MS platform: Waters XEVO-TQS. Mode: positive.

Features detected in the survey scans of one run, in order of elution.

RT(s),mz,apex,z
154,59.395,2.3e7,-
154,58.563,2.3e7,-
154,59.523,1.7e7,-
154,56.257,6.7e6,-
154,55.616,5.9e6,-
154,142.780,4.9e6,-
154,58.370,4.7e6,-
154,60.868,4.3e6,-
154,144.060,4.1e6,-
154,153.154,4.0e6,-
154,61.124,3.9e6,-
154,60.548,3.8e6,-
154,178.321,3.1e6,-
156,58.883,3.7e7,-
156,59.779,3.0e7,-
156,59.972,3.0e7,-
156,59.844,2.9e7,-
156,59.715,2.7e7,-
156,145.533,1.4e7,-
156,147.519,8.9e6,-
156,55.873,8.4e6,-
156,55.745,8.1e6,-
156,55.809,8.0e6,-
156,56.065,7.9e6,-
156,56.321,7.5e6,-
156,144.188,7.3e6,-
156,56.193,7.0e6,-
156,56.001,6.8e6,-
156,238.260,4.4e6,-
156,222.123,4.3e6,-
156,148.031,4.2e6,-
156,153.218,4.1e6,-
156,147.711,3.5e6,-
156,197.085,3.2e6,-
158,60.420,1.2e7,-
158,237.940,6.7e6,-
158,199.326,5.4e6,-
158,147.967,5.0e6,-
158,139.257,4.2e6,-
158,153.282,3.7e6,-
158,171.533,3.6e6,-
158,150.080,2.8e6,-
162,278.666,4.6e6,-
162,252.540,3.1e6,-
164,139.770,6.9e6,-
164,139.706,6.8e6,-
164,139.962,6.6e6,-
164,139.577,6.1e6,-
164,267.460,4.8e6,-
164,140.346,3.5e6,-
164,200.030,2.3e6,-
166,140.090,7.4e6,-
166,139.513,7.2e6,-
166,139.898,7.1e6,-
166,139.834,7.0e6,-
166,140.154,6.7e6,-
166,140.282,6.4e6,-
166,324.577,2.3e6,-
168,182.100,4.7e7,-
168,182.164,4.7e7,-
168,182.036,4.6e7,-
168,182.228,4.5e7,-
168,182.292,4.4e7,-
168,182.356,4.3e7,-
168,181.908,4.2e7,-
168,181.972,4.1e7,-
168,181.780,3.8e7,-
168,181.844,3.7e7,-
168,182.420,3.6e7,-
168,182.484,2.8e7,-
168,181.716,2.6e7,-
168,181.651,2.3e7,-
168,182.676,9.4e6,-
168,183.188,7.3e6,-
168,183.316,6.6e6,-
168,183.124,6.0e6,-
168,183.060,5.7e6,-
168,183.252,5.6e6,-
168,182.932,5.5e6,-
168,182.996,5.2e6,-
168,182.868,5.0e6,-
168,183.637,3.1e6,-
168,325.025,3.1e6,-
168,267.396,2.8e6,-
170,182.548,2.0e7,-
170,182.612,1.5e7,-
170,181.587,9.8e6,-
170,182.740,5.5e6,-
170,250.555,4.6e6,-
172,55.745,7.6e6,-
172,184.021,3.7e6,-
172,250.491,3.6e6,-
172,148.287,3.3e6,-
172,234.546,2.9e6,-
172,278.538,2.8e6,-
172,178.065,2.3e6,-
174,58.883,3.6e7,-
174,58.947,3.6e7,-
174,59.075,3.5e7,-
174,59.139,3.4e7,-
174,59.203,3.2e7,-
174,58.755,3.2e7,-
174,58.819,3.2e7,-
174,59.267,3.2e7,-
174,59.844,3.0e7,-
174,58.627,2.8e7,-
174,59.972,2.8e7,-
174,59.331,2.8e7,-
174,59.715,2.8e7,-
174,60.164,2.7e7,-
174,59.779,2.7e7,-
174,145.533,1.3e7,-
174,59.459,1.2e7,-
174,55.937,9.1e6,-
174,55.809,9.0e6,-
174,144.252,8.2e6,-
174,58.434,7.0e6,-
174,55.681,6.5e6,-
174,199.390,5.9e6,-
174,58.370,5.6e6,-
174,83.156,5.3e6,-
174,222.123,5.3e6,-
174,144.188,5.0e6,-
174,56.385,4.9e6,-
174,236.531,4.5e6,-
174,222.315,3.8e6,-
174,61.124,3.7e6,-
174,172.686,3.7e6,-
174,150.336,3.3e6,-
174,111.335,3.2e6,-
174,147.839,2.8e6,-
174,147.647,2.8e6,-
176,145.469,2.8e7,-
176,58.691,2.8e7,-
176,60.228,2.5e7,-
176,60.292,2.3e7,-
176,59.395,2.1e7,-
176,58.499,1.2e7,-
176,144.316,1.2e7,-
176,56.001,7.7e6,-
176,199.006,7.0e6,-
176,56.321,6.7e6,-
176,272.006,5.2e6,-
176,221.995,4.7e6,-
176,61.060,4.4e6,-
176,60.868,3.9e6,-
176,82.836,3.8e6,-
176,269.445,3.8e6,-
176,198.622,3.7e6,-
176,143.228,3.5e6,-
176,55.488,3.4e6,-
176,184.405,3.1e6,-
176,149.824,2.8e6,-
176,161.351,2.7e6,-
176,138.617,2.6e6,-
176,199.518,2.4e6,-
176,171.982,2.4e6,-
176,197.213,2.4e6,-
176,111.271,2.3e6,-
178,181.075,3.6e7,-
178,181.203,3.5e7,-
178,180.947,3.4e7,-
178,181.267,3.2e7,-
178,181.331,3.1e7,-
178,179.474,2.6e7,-
178,181.459,2.1e7,-
178,59.651,2.0e7,-
178,58.563,2.0e7,-
178,59.587,1.9e7,-
178,60.356,1.7e7,-
178,59.523,1.6e7,-
178,179.538,1.5e7,-
178,181.523,1.3e7,-
178,178.450,1.2e7,-
178,179.602,1.1e7,-
178,147.519,8.7e6,-
178,180.435,8.1e6,-
178,56.065,7.8e6,-
178,179.922,6.5e6,-
178,56.257,6.0e6,-
178,180.307,5.7e6,-
178,180.371,5.7e6,-
178,179.666,4.9e6,-
178,143.356,4.7e6,-
178,60.932,4.7e6,-
178,144.124,4.6e6,-
178,83.092,4.6e6,-
178,179.730,4.6e6,-
178,178.321,4.5e6,-
178,163.464,4.4e6,-
178,60.676,4.4e6,-
178,179.986,4.3e6,-
178,148.223,4.1e6,-
178,82.900,4.0e6,-
178,83.028,4.0e6,-
178,60.804,3.9e6,-
178,222.507,3.8e6,-
178,237.492,3.6e6,-
178,173.711,3.5e6,-
178,199.454,3.5e6,-
178,60.548,3.3e6,-
178,144.060,3.0e6,-
178,110.759,2.9e6,-
178,143.932,2.9e6,-
178,322.720,2.8e6,-
178,163.400,2.7e6,-
178,279.562,2.7e6,-
178,149.696,2.4e6,-
178,173.775,2.3e6,-
180,55.616,6.7e6,-
180,164.425,4.3e6,-
180,111.079,3.8e6,-
180,128.883,3.3e6,-
180,148.159,3.3e6,-
180,189.016,2.7e6,-
180,171.918,2.6e6,-
180,157.701,2.3e6,-
183,453.531,2.4e6,-
185,452.955,3.1e6,-
185,199.966,2.6e6,-
187,140.090,6.7e6,-
187,278.602,4.2e6,-
189,140.026,7.6e6,-
189,139.706,6.4e6,-
189,250.555,2.4e6,-
191,284.941,2.1e6,-
193,285.005,3.7e6,-
193,285.069,3.4e6,-
193,286.734,2.7e6,-
195,59.459,1.6e7,-
195,234.418,7.6e6,-
195,189.976,5.2e6,-
195,222.251,4.6e6,-
195,222.443,3.6e6,-
195,55.488,3.4e6,-
195,148.095,3.4e6,-
195,110.823,3.4e6,-
195,61.188,3.2e6,-
195,110.887,3.0e6,-
197,59.139,4.2e7,-
197,59.011,4.1e7,-
197,58.819,3.4e7,-
197,59.203,3.3e7,-
197,58.755,3.1e7,-
197,58.691,3.1e7,-
197,60.100,3.0e7,-
197,60.036,2.9e7,-
197,59.715,2.5e7,-
197,60.228,2.5e7,-
197,59.651,2.1e7,-
197,60.292,2.1e7,-
197,60.420,9.7e6,-
197,56.129,9.1e6,-
197,56.065,8.9e6,-
197,144.316,8.8e6,-
197,55.873,8.0e6,-
197,146.302,7.9e6,-
197,55.745,7.2e6,-
197,56.257,7.0e6,-
197,58.434,7.0e6,-
197,178.386,6.7e6,-
197,56.321,6.4e6,-
197,190.040,5.6e6,-
197,60.804,5.0e6,-
197,190.297,4.8e6,-
197,221.995,4.5e6,-
197,83.092,4.3e6,-
197,83.156,4.0e6,-
197,138.681,3.7e6,-
197,111.271,3.5e6,-
197,58.306,3.4e6,-
197,82.772,3.3e6,-
197,174.159,2.9e6,-
197,172.110,2.9e6,-
197,82.708,2.9e6,-
197,196.828,2.8e6,-
197,157.893,2.4e6,-
197,189.144,2.4e6,-
199,145.405,4.4e7,-
199,59.075,3.5e7,-
199,59.972,3.0e7,-
199,60.164,2.9e7,-
199,58.627,2.7e7,-
199,145.469,2.5e7,-
199,147.454,1.5e7,-
199,59.523,1.5e7,-
199,145.533,1.4e7,-
199,179.538,1.3e7,-
199,179.602,8.0e6,-
199,55.937,8.0e6,-
199,147.519,7.6e6,-
199,55.809,7.1e6,-
199,56.193,6.7e6,-
199,55.552,6.0e6,-
199,221.739,5.6e6,-
199,180.243,5.2e6,-
199,56.385,5.1e6,-
199,178.193,4.3e6,-
199,221.867,3.9e6,-
199,82.900,3.9e6,-
199,129.075,3.6e6,-
199,221.803,3.4e6,-
199,82.836,3.0e6,-
199,222.507,2.6e6,-
199,129.139,2.4e6,-
199,189.208,2.0e6,-
201,58.883,3.9e7,-
201,58.947,3.7e7,-
201,59.331,3.2e7,-
201,59.267,3.2e7,-
201,59.844,3.2e7,-
201,59.908,2.9e7,-
201,59.779,2.9e7,-
201,59.395,2.4e7,-
201,60.356,2.2e7,-
201,58.499,1.2e7,-
201,56.001,8.0e6,-
201,222.123,5.6e6,-
201,222.315,5.2e6,-
201,178.321,4.6e6,-
201,221.931,4.6e6,-
201,60.740,4.4e6,-
201,178.257,4.4e6,-
201,143.420,4.1e6,-
201,222.187,4.1e6,-
201,61.124,4.1e6,-
201,83.220,4.0e6,-
201,147.583,3.9e6,-
201,111.399,3.3e6,-
201,143.100,3.3e6,-
201,83.348,3.3e6,-
201,173.711,3.2e6,-
201,110.951,2.8e6,-
203,110.759,3.2e6,-
203,111.015,3.1e6,-
203,61.253,2.6e6,-
203,198.557,2.5e6,-
203,174.223,2.1e6,-
205,226.285,1.2e7,-
205,225.901,1.1e7,-
205,225.837,1.0e7,-
205,225.709,8.4e6,-
205,226.542,7.8e6,-
205,226.606,7.2e6,-
205,266.115,5.1e6,-
205,265.859,5.0e6,-
205,244.407,4.8e6,-
205,265.795,4.7e6,-
205,226.670,4.4e6,-
205,266.051,4.0e6,-
205,227.630,3.4e6,-
205,285.133,2.5e6,-
207,226.093,1.5e7,-
207,226.157,1.5e7,-
207,225.965,1.4e7,-
207,226.221,1.4e7,-
207,226.029,1.3e7,-
207,226.413,1.3e7,-
207,226.349,1.2e7,-
207,226.477,1.0e7,-
207,225.773,9.4e6,-
207,139.834,8.3e6,-
207,139.898,6.8e6,-
207,285.197,4.0e6,-
207,226.798,4.0e6,-
207,266.179,3.8e6,-
207,127.666,3.2e6,-
207,199.966,2.6e6,-
209,139.642,8.1e6,-
209,139.770,7.9e6,-
209,139.962,7.5e6,-
209,139.577,5.8e6,-
209,140.218,5.7e6,-
209,252.540,2.7e6,-
209,188.888,2.4e6,-
211,239.797,6.6e6,-
211,252.668,3.7e6,-
211,241.334,2.8e6,-
213,240.437,1.1e7,-
213,240.117,9.9e6,-
213,239.989,9.8e6,-
213,240.245,9.4e6,-
213,240.309,9.3e6,-
213,240.053,9.2e6,-
213,240.373,8.7e6,-
213,240.501,8.2e6,-
213,239.861,8.1e6,-
213,239.925,7.1e6,-
213,183.829,4.2e6,-
213,177.873,2.9e6,-
215,240.181,1.1e7,-
215,241.014,3.6e6,-
217,181.139,3.6e7,-
217,180.819,3.3e7,-
217,181.459,2.2e7,-
217,60.356,2.1e7,-
217,179.538,1.5e7,-
217,181.523,1.3e7,-
217,147.454,1.3e7,-
217,145.533,1.1e7,-
